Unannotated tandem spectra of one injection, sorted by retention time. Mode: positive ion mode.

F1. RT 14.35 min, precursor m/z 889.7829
59.063  89, 590.550  22, 592.534  29, 602.525  15, 621.479  19, 695.521  32, 717.581  16, 725.762  16, 745.469  33, 785.899  21, 801.065  17, 804.535  17, 804.580  68, 806.475  17, 807.605  73, 828.097  17, 843.688  17, 889.791  1000

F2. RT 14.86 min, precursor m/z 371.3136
59.063  195, 116.969  494, 134.979  57, 184.857  48, 195.036  1000, 232.984  38, 268.263  43, 268.951  124, 293.004  35, 295.004  33, 310.995  145, 329.008  240, 353.043  66, 354.375  47

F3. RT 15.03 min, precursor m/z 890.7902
59.063  41, 591.528  127, 603.536  48, 617.552  34, 619.570  36, 688.567  20, 726.711  21, 746.440  28, 770.471  22, 786.811  44, 805.547  43, 808.555  40, 808.588  55, 829.905  28, 830.844  22, 832.582  40, 832.606  39, 890.799  1000

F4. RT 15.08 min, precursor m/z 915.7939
59.063  409, 195.033  65, 253.089  92, 721.484  1000, 855.548  54, 855.835  41, 898.742  42

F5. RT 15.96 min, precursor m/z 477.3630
59.062  333, 195.036  290, 217.018  154, 259.061  117, 263.090  143, 283.165  92, 283.221  131, 298.882  120, 314.983  159, 356.945  97, 357.010  103, 372.949  131, 389.075  85, 416.980  200, 417.052  389, 417.098  91, 442.319  105, 477.370  1000

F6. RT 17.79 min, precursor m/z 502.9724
104.994  64, 180.976  93, 256.965  207, 262.982  178, 274.984  65, 309.127  130, 320.876  84, 338.968  732, 344.982  93, 354.976  107, 382.988  86, 396.939  88, 397.032  191, 398.938  75, 398.970  91, 420.971  1000, 442.979  195, 502.971  935

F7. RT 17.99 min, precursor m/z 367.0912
59.063  748, 116.969  35, 173.075  32, 195.034  108, 202.971  31, 204.970  58, 221.010  32, 246.851  34, 246.923  43, 246.985  34, 256.960  44, 263.022  97, 265.969  36, 280.098  77, 309.042  1000, 340.087  120, 367.093  813

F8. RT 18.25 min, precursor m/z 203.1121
82.999  1000, 101.009  967, 111.005  111, 119.019  87, 143.019  312, 143.055  684, 155.083  41, 161.031  45, 161.066  119, 167.081  60, 185.092  43, 203.111  177

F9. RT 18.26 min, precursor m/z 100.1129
53.041  34, 55.058  1000, 83.087  769, 100.113  668

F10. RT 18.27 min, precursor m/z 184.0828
81.070  32, 82.999  1000, 83.023  34, 101.009  714, 111.002  128, 119.021  58, 124.025  635, 125.109  54, 142.037  77, 142.125  54, 143.019  145, 143.055  487, 161.032  32, 161.065  125, 184.080  159

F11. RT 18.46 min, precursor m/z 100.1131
53.042  37, 55.057  1000, 83.087  767, 100.113  626

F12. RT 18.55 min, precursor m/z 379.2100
149.023  37, 154.932  94, 172.944  60, 196.943  125, 214.954  1000, 232.965  66, 256.965  232, 256.999  126, 257.967  43, 258.964  358, 275.012  61, 276.969  59, 318.999  47

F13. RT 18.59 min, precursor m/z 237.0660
88.938  62, 98.977  202, 114.954  48, 116.968  986, 134.978  85, 152.990  37, 158.996  84, 159.033  64, 195.035  1000

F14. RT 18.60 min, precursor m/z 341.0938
98.977  144, 152.061  81, 152.916  50, 158.901  41, 158.998  99, 165.069  64, 194.922  88, 196.941  52, 214.951  179, 219.022  82, 220.951  128, 229.045  98, 236.935  92, 258.946  52, 258.962  67, 280.985  39, 296.953  260, 341.095  1000

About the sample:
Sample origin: Homo sapiens
This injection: clinical group: treatment-resistant depression; material: blood plasma; treatment: electroconvulsive therapy; time: baseline before first ECT; method: QTOF positive mode
Dataset: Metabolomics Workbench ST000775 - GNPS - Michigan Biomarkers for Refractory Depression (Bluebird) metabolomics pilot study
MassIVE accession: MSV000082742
